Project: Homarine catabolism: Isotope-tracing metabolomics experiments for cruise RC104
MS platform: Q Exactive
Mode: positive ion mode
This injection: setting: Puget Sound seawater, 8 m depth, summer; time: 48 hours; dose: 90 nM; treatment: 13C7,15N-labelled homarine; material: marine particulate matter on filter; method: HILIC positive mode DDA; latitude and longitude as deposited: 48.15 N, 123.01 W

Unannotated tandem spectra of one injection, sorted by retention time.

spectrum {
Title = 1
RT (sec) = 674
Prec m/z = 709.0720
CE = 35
177.043: 100%
336.053: 69%
283.050: 67%
338.050: 54%
285.047: 43%
88.064: 32%
179.040: 31%
71.038: 13%
230.047: 6%
105.090: 3%
389.056: 3%
124.040: 3%
194.070: 3%
90.061: 3%
}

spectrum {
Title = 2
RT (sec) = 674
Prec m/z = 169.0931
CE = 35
104.074: 100%
122.085: 65%
169.093: 45%
151.083: 39%
124.006: 15%
89.042: 3%
}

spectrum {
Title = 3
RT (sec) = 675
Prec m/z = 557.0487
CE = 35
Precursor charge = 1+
218.767: 100%
218.780: 46%
402.028: 41%
480.561: 36%
125.135: 35%
307.305: 34%
403.274: 34%
193.965: 33%
102.939: 32%
265.078: 32%
53.022: 31%
69.004: 30%
}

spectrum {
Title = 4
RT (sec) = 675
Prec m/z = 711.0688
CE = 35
177.043: 100%
338.050: 88%
285.047: 73%
179.040: 68%
283.050: 54%
88.064: 44%
336.053: 39%
340.047: 35%
287.044: 22%
71.038: 15%
90.061: 10%
391.052: 9%
230.047: 7%
232.044: 6%
181.037: 5%
393.050: 4%
105.091: 4%
301.999: 4%
}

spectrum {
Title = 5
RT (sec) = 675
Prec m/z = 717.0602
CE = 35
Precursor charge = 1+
179.040: 100%
340.047: 79%
287.044: 71%
181.037: 53%
342.044: 52%
285.047: 49%
289.041: 39%
177.043: 36%
88.064: 32%
338.050: 31%
90.061: 21%
344.041: 17%
71.038: 14%
73.035: 9%
183.035: 8%
283.050: 6%
395.049: 5%
336.054: 5%
}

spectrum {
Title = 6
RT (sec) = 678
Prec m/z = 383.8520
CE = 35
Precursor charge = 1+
301.994: 100%
76.912: 99%
379.393: 93%
95.075: 85%
95.987: 84%
148.837: 82%
154.859: 80%
66.881: 79%
184.821: 73%
51.039: 72%
}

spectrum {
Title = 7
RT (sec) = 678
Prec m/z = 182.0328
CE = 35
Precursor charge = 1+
136.001: 100%
117.991: 77%
159.017: 21%
141.006: 11%
99.980: 11%
58.954: 8%
}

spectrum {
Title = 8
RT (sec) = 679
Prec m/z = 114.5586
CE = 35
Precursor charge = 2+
72.081: 100%
98.097: 24%
218.912: 24%
55.055: 14%
69.071: 14%
79.055: 13%
70.066: 12%
59.061: 12%
96.081: 8%
58.066: 7%
81.070: 7%
100.659: 6%
130.370: 6%
51.654: 6%
64.544: 6%
113.008: 6%
98.692: 6%
151.077: 5%
}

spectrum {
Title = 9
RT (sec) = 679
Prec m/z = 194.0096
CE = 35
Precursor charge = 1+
72.081: 100%
135.044: 68%
123.011: 22%
72.917: 16%
67.012: 15%
132.038: 14%
142.819: 14%
74.032: 14%
173.026: 13%
109.928: 13%
66.956: 12%
71.074: 11%
}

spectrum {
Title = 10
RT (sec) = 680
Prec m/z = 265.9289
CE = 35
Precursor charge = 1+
207.921: 100%
261.031: 93%
206.936: 93%
62.902: 87%
249.196: 86%
226.838: 86%
208.144: 82%
}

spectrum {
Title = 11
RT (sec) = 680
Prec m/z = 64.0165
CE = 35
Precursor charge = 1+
53.607: 100%
62.219: 93%
}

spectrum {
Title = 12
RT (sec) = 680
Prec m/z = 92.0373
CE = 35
52.019: 100%
65.027: 18%
92.037: 16%
76.964: 8%
}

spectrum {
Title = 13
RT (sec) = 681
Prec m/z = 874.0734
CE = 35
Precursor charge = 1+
338.050: 100%
177.044: 80%
340.047: 74%
285.047: 74%
179.040: 59%
336.053: 32%
393.050: 32%
446.053: 29%
391.054: 29%
287.043: 27%
283.048: 26%
392.052: 25%
342.044: 25%
553.059: 20%
88.064: 20%
564.837: 16%
181.037: 15%
445.054: 14%
}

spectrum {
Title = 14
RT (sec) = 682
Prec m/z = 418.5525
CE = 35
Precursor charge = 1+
218.841: 100%
218.853: 65%
179.040: 50%
126.001: 44%
311.750: 43%
177.043: 43%
396.011: 42%
323.764: 40%
181.978: 39%
56.892: 35%
71.087: 34%
}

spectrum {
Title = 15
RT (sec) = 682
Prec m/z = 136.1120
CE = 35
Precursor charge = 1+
136.112: 100%
121.089: 2%
}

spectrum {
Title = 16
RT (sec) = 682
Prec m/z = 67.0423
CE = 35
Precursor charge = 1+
62.981: 100%
61.558: 97%
53.486: 94%
51.339: 87%
52.805: 85%
53.707: 84%
}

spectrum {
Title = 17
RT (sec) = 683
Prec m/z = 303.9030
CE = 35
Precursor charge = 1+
113.060: 100%
275.957: 96%
166.995: 67%
89.897: 62%
165.107: 59%
}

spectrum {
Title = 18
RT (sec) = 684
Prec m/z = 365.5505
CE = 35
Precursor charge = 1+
179.040: 100%
214.090: 100%
145.147: 100%
350.656: 97%
166.972: 83%
73.025: 76%
}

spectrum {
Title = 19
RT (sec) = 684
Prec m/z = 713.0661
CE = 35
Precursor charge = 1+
179.040: 100%
177.043: 85%
338.050: 83%
285.047: 82%
340.047: 69%
287.044: 51%
88.064: 40%
283.049: 37%
336.053: 23%
181.037: 22%
71.038: 20%
90.061: 14%
342.043: 12%
73.035: 7%
232.044: 6%
391.053: 6%
105.091: 6%
222.138: 6%
}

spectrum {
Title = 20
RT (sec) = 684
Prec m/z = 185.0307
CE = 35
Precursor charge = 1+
138.999: 100%
137.998: 67%
120.988: 57%
119.988: 34%
162.015: 25%
144.004: 13%
161.014: 10%
143.004: 7%
61.952: 7%
185.032: 6%
157.005: 5%
60.951: 5%
87.100: 5%
101.978: 4%
125.000: 4%
}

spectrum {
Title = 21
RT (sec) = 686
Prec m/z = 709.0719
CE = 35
177.043: 100%
283.050: 80%
336.053: 73%
338.050: 60%
285.047: 48%
88.064: 33%
179.041: 30%
71.038: 13%
230.047: 8%
391.052: 4%
90.061: 4%
105.091: 4%
}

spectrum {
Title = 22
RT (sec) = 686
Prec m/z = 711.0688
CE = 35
177.043: 100%
338.050: 98%
285.047: 79%
179.040: 70%
283.050: 55%
88.064: 42%
336.053: 39%
340.047: 31%
287.043: 20%
71.038: 14%
90.061: 7%
232.044: 6%
105.090: 6%
181.038: 6%
391.053: 5%
230.046: 5%
73.035: 4%
393.048: 3%
}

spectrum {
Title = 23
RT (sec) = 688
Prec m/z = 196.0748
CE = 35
132.033: 100%
140.082: 79%
191.069: 42%
173.059: 38%
120.033: 38%
178.050: 34%
136.001: 34%
67.983: 31%
79.000: 29%
132.057: 28%
}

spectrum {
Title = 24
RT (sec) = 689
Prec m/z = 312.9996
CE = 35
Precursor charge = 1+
91.055: 100%
308.056: 36%
284.870: 36%
190.938: 31%
266.828: 23%
176.025: 23%
211.957: 20%
213.954: 20%
125.153: 18%
251.994: 16%
256.079: 15%
301.328: 15%
64.050: 14%
59.892: 13%
}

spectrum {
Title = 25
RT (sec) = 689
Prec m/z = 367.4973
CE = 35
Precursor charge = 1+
219.044: 100%
280.875: 41%
214.089: 34%
74.091: 30%
169.878: 29%
103.107: 28%
127.975: 27%
}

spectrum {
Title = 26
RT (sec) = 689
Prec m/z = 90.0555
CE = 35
73.065: 100%
55.055: 42%
72.081: 36%
90.056: 19%
}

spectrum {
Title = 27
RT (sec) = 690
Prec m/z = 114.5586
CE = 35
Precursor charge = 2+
72.081: 100%
219.402: 13%
79.055: 10%
98.097: 10%
96.081: 10%
219.415: 7%
69.070: 7%
70.066: 7%
55.055: 6%
79.701: 5%
57.071: 4%
123.654: 4%
104.060: 4%
83.128: 4%
59.061: 4%
90.279: 4%
75.100: 4%
63.347: 4%
}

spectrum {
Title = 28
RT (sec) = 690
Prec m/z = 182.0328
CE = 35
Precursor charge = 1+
136.001: 100%
117.991: 85%
159.017: 21%
99.980: 14%
141.006: 12%
58.954: 8%
154.010: 4%
}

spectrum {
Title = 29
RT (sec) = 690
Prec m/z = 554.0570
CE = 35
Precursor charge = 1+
218.924: 100%
216.117: 23%
360.785: 23%
390.806: 23%
370.220: 22%
205.022: 22%
75.896: 21%
117.007: 20%
73.989: 19%
}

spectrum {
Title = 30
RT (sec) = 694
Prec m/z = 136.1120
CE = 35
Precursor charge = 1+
136.112: 100%
121.089: 2%
}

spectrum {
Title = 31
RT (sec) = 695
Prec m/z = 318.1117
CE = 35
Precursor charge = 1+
313.106: 100%
290.090: 78%
295.096: 70%
248.044: 49%
254.033: 25%
318.112: 22%
270.064: 21%
272.080: 17%
288.075: 17%
230.033: 15%
272.043: 14%
219.017: 10%
268.049: 8%
201.007: 7%
104.107: 7%
286.059: 6%
293.079: 5%
271.967: 4%
}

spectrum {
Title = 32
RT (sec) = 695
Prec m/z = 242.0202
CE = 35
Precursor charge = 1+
195.988: 100%
213.998: 89%
219.004: 50%
237.014: 39%
168.079: 24%
218.966: 24%
194.987: 22%
212.997: 20%
177.978: 14%
218.791: 12%
172.973: 11%
242.023: 11%
213.977: 10%
151.977: 9%
224.105: 8%
154.963: 5%
219.082: 5%
193.991: 5%
}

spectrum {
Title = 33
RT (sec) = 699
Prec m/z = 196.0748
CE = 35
172.958: 100%
132.032: 30%
154.948: 16%
150.977: 16%
190.956: 15%
140.082: 15%
79.022: 14%
190.969: 13%
173.059: 11%
120.033: 7%
178.050: 6%
132.966: 5%
118.058: 5%
102.022: 5%
191.070: 5%
155.049: 5%
132.037: 4%
150.043: 4%
}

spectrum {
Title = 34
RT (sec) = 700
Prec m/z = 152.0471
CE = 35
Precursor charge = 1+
152.047: 100%
59.074: 21%
58.066: 16%
135.067: 2%
88.058: 2%
129.020: 1%
122.018: 1%
108.011: 1%
75.010: 1%
70.066: 1%
147.031: 1%
}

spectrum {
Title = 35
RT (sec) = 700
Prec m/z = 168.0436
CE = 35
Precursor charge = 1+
145.028: 100%
102.022: 80%
120.033: 61%
145.009: 35%
163.020: 35%
122.012: 33%
163.038: 32%
140.004: 16%
140.022: 15%
121.994: 15%
168.044: 14%
125.038: 9%
84.012: 7%
143.048: 7%
104.002: 3%
}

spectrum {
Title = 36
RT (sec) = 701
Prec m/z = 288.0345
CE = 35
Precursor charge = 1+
242.003: 100%
265.019: 75%
288.035: 12%
212.976: 11%
223.992: 10%
271.129: 8%
216.800: 8%
247.008: 7%
260.013: 7%
264.986: 7%
216.787: 5%
199.108: 5%
194.987: 4%
243.097: 4%
}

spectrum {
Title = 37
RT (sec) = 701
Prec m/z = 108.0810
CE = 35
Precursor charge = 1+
108.081: 100%
70.066: 2%
105.038: 1%
81.045: 1%
63.037: 1%
}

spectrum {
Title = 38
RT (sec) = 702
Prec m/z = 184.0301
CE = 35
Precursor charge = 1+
137.998: 100%
119.988: 45%
161.014: 28%
156.008: 27%
179.024: 13%
143.004: 11%
155.007: 11%
136.996: 7%
110.084: 6%
161.029: 6%
143.019: 5%
60.951: 5%
184.030: 4%
86.097: 3%
119.093: 3%
140.118: 3%
178.023: 3%
161.040: 3%
}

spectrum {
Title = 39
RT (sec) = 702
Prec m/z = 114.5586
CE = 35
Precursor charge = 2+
72.081: 100%
150.976: 24%
218.338: 16%
69.071: 12%
98.097: 11%
96.081: 10%
55.055: 8%
79.055: 8%
132.966: 7%
58.066: 6%
70.066: 6%
168.987: 6%
97.065: 5%
69.370: 5%
86.061: 4%
91.965: 4%
97.076: 4%
140.799: 4%
}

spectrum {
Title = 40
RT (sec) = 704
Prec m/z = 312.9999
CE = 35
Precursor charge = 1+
176.025: 100%
91.055: 65%
158.015: 58%
199.041: 42%
153.009: 41%
134.999: 31%
181.031: 31%
149.023: 19%
289.926: 17%
289.942: 15%
307.937: 14%
193.133: 9%
305.804: 8%
122.007: 8%
214.995: 8%
79.019: 8%
131.957: 8%
134.112: 7%
}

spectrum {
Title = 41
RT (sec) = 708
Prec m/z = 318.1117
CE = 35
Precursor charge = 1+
313.107: 100%
290.091: 76%
295.096: 70%
248.044: 50%
254.033: 24%
270.064: 22%
272.044: 20%
318.112: 19%
288.075: 17%
272.080: 14%
230.033: 12%
219.017: 11%
186.100: 9%
268.049: 8%
217.011: 8%
201.007: 6%
286.059: 6%
128.056: 5%
}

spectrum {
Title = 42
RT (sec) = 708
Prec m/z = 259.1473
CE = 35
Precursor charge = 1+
212.976: 100%
235.992: 68%
105.111: 23%
104.107: 20%
217.159: 19%
209.968: 10%
230.986: 7%
194.966: 7%
217.172: 7%
105.104: 5%
227.815: 4%
87.100: 4%
126.004: 4%
194.951: 4%
118.008: 4%
125.000: 3%
55.895: 3%
210.965: 3%
}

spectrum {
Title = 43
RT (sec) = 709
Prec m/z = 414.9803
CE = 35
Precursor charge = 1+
251.981: 100%
119.086: 71%
274.997: 48%
379.212: 31%
127.146: 30%
277.990: 27%
96.082: 26%
252.174: 25%
59.979: 21%
}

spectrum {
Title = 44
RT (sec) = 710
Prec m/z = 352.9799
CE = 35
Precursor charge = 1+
192.989: 100%
216.005: 73%
211.000: 69%
234.016: 60%
239.021: 38%
326.885: 13%
311.170: 12%
}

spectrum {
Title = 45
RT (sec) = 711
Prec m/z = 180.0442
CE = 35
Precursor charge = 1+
153.009: 100%
134.999: 95%
176.025: 51%
158.015: 34%
116.989: 6%
}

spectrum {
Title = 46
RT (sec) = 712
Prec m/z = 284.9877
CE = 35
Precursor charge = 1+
220.045: 100%
173.993: 57%
177.994: 45%
225.206: 44%
241.083: 44%
150.976: 43%
182.968: 43%
241.816: 40%
}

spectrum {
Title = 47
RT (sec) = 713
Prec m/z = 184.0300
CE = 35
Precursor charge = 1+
137.998: 100%
119.988: 45%
156.008: 35%
161.014: 29%
179.024: 16%
155.007: 13%
143.004: 11%
136.996: 10%
161.041: 7%
110.084: 7%
184.030: 5%
60.951: 4%
135.061: 3%
178.023: 3%
140.118: 3%
}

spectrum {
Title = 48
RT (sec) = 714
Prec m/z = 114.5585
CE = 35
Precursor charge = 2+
72.081: 100%
150.976: 25%
98.097: 15%
69.071: 12%
219.364: 12%
132.966: 12%
79.055: 11%
55.055: 10%
168.987: 8%
96.081: 6%
203.892: 5%
85.077: 5%
56.966: 5%
84.181: 5%
72.254: 5%
68.050: 4%
100.543: 4%
182.282: 4%
}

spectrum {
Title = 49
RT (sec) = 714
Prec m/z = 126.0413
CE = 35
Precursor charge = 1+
102.022: 100%
108.012: 71%
120.033: 70%
103.026: 68%
121.036: 65%
101.025: 48%
121.015: 38%
119.036: 33%
109.076: 23%
120.014: 11%
78.070: 9%
90.915: 8%
82.070: 8%
53.055: 7%
}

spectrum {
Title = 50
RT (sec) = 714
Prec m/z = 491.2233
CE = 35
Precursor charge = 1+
491.223: 100%
473.213: 29%
417.187: 16%
285.144: 9%
241.082: 7%
301.139: 6%
399.176: 5%
245.113: 5%
371.144: 4%
186.100: 3%
315.120: 3%
363.675: 3%
312.928: 3%
112.069: 2%
221.158: 2%
356.898: 2%
316.139: 2%
151.868: 2%
}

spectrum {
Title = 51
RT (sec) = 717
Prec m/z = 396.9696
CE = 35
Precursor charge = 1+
216.006: 100%
192.989: 96%
211.000: 65%
234.016: 43%
239.021: 36%
391.179: 35%
329.908: 32%
370.897: 30%
226.879: 30%
378.202: 30%
61.070: 24%
56.072: 24%
78.936: 24%
}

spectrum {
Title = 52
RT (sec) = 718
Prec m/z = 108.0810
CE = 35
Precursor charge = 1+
108.081: 100%
61.919: 2%
79.114: 2%
}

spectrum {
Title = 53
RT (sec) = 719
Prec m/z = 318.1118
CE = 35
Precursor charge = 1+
313.106: 100%
290.090: 82%
295.096: 69%
248.044: 48%
254.033: 23%
270.064: 19%
318.112: 17%
230.033: 16%
272.080: 15%
288.075: 15%
272.043: 14%
268.049: 11%
219.017: 10%
201.007: 7%
286.059: 7%
128.056: 5%
186.100: 4%
277.085: 4%
}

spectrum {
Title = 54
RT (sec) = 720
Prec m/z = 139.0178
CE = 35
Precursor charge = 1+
56.966: 100%
97.992: 10%
57.054: 7%
104.111: 6%
}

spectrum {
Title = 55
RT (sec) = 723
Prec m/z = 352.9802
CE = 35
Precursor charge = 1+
211.000: 100%
192.989: 97%
216.006: 81%
234.016: 79%
239.021: 26%
57.028: 18%
110.928: 14%
130.945: 14%
282.729: 14%
191.993: 14%
69.926: 13%
90.877: 13%
89.943: 13%
}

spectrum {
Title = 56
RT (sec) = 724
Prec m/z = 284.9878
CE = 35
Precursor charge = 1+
150.977: 100%
173.993: 66%
197.093: 51%
73.989: 44%
279.884: 43%
57.019: 41%
203.919: 40%
56.078: 39%
97.083: 38%
84.922: 34%
}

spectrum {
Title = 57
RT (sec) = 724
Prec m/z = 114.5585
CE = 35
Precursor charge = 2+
72.081: 100%
150.977: 21%
219.327: 14%
132.966: 14%
69.071: 12%
98.097: 11%
96.081: 10%
55.055: 7%
79.055: 7%
168.987: 6%
70.066: 5%
203.967: 5%
91.965: 5%
85.076: 4%
86.084: 4%
72.045: 4%
50.260: 4%
98.060: 4%
}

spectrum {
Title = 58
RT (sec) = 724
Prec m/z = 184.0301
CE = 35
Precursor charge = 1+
137.998: 100%
119.988: 45%
156.008: 35%
161.014: 28%
179.024: 16%
155.007: 12%
136.996: 10%
143.004: 8%
161.041: 6%
60.951: 5%
117.051: 4%
184.030: 4%
178.023: 4%
143.030: 4%
118.035: 3%
135.062: 3%
}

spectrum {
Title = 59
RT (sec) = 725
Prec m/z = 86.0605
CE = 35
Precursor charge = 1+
69.034: 100%
86.061: 53%
68.050: 6%
58.066: 4%
}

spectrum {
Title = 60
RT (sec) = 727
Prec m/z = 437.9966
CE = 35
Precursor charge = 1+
274.960: 100%
251.980: 33%
226.867: 28%
180.206: 25%
239.147: 25%
274.997: 23%
178.050: 22%
248.890: 22%
316.752: 21%
116.004: 21%
84.081: 20%
186.868: 19%
97.028: 18%
}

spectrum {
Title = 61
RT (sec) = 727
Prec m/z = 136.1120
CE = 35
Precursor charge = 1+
136.112: 100%
121.089: 2%
}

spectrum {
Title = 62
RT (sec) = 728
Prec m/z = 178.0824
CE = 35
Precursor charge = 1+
56.966: 100%
134.012: 100%
116.002: 69%
153.009: 35%
97.992: 28%
134.999: 28%
176.025: 18%
152.023: 18%
174.991: 15%
157.028: 11%
158.015: 9%
156.981: 7%
139.018: 7%
157.046: 6%
175.056: 5%
100.025: 4%
175.039: 3%
152.107: 3%
}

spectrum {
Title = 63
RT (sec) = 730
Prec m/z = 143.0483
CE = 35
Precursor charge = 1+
137.998: 100%
119.988: 39%
60.951: 16%
120.033: 7%
114.115: 6%
95.050: 4%
120.024: 4%
104.062: 4%
129.116: 4%
}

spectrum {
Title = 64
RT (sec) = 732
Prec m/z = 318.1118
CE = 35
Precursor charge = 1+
313.106: 100%
290.090: 84%
295.096: 69%
248.044: 45%
254.033: 25%
318.111: 23%
270.064: 18%
272.080: 17%
272.044: 16%
288.075: 16%
230.033: 12%
219.017: 12%
268.049: 10%
201.006: 7%
286.059: 6%
219.753: 4%
128.056: 3%
236.022: 3%
}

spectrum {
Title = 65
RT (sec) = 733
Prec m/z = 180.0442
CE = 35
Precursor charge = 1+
153.009: 100%
134.999: 88%
176.025: 50%
158.015: 34%
116.989: 5%
}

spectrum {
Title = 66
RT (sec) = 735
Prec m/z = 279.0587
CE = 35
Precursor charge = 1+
250.980: 100%
200.017: 94%
182.006: 51%
149.023: 35%
238.032: 22%
223.033: 18%
256.043: 17%
273.996: 17%
232.970: 13%
268.990: 10%
255.980: 6%
273.963: 5%
252.931: 5%
57.071: 3%
156.974: 3%
}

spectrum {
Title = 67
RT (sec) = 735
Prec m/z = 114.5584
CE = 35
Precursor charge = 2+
72.082: 100%
150.977: 27%
98.097: 17%
79.055: 16%
132.966: 15%
69.071: 10%
96.081: 10%
55.055: 8%
97.065: 7%
97.085: 6%
70.066: 6%
58.066: 6%
222.605: 6%
173.992: 6%
222.595: 6%
86.061: 6%
168.987: 6%
87.878: 5%
}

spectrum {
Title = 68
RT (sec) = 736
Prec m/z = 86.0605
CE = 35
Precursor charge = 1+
69.034: 100%
86.061: 59%
68.050: 7%
58.066: 4%
}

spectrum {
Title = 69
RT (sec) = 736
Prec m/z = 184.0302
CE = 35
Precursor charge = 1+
137.998: 100%
119.988: 41%
156.008: 36%
161.014: 28%
179.024: 19%
155.007: 16%
143.004: 10%
136.996: 9%
161.041: 7%
184.030: 5%
60.951: 5%
135.061: 4%
117.051: 4%
136.045: 4%
96.081: 4%
118.035: 3%
178.023: 3%
}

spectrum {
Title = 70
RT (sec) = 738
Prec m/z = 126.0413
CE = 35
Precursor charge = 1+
102.022: 100%
120.033: 75%
103.026: 69%
101.025: 54%
121.015: 53%
121.036: 51%
119.036: 29%
85.051: 15%
120.014: 12%
118.035: 11%
57.922: 9%
}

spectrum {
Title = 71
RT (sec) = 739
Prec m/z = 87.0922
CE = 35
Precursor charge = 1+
70.066: 100%
87.092: 29%
70.038: 6%
59.054: 3%
58.066: 3%
}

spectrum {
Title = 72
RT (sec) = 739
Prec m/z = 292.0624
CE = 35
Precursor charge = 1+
264.041: 100%
246.031: 76%
287.057: 43%
269.047: 40%
269.014: 20%
228.020: 14%
292.063: 7%
202.041: 6%
200.026: 4%
}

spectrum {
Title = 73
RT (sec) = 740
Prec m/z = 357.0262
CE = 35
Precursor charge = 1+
264.042: 100%
246.031: 99%
311.057: 69%
289.995: 65%
339.052: 61%
304.904: 60%
269.048: 42%
218.918: 41%
287.058: 35%
303.015: 29%
311.037: 28%
316.004: 27%
228.020: 25%
225.166: 25%
}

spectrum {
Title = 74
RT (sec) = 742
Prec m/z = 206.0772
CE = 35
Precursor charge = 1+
183.061: 100%
160.045: 76%
165.051: 53%
134.066: 52%
60.082: 50%
116.056: 49%
191.143: 36%
157.082: 33%
139.072: 32%
201.072: 23%
142.035: 22%
61.943: 16%
189.798: 15%
201.019: 14%
57.034: 14%
132.144: 14%
}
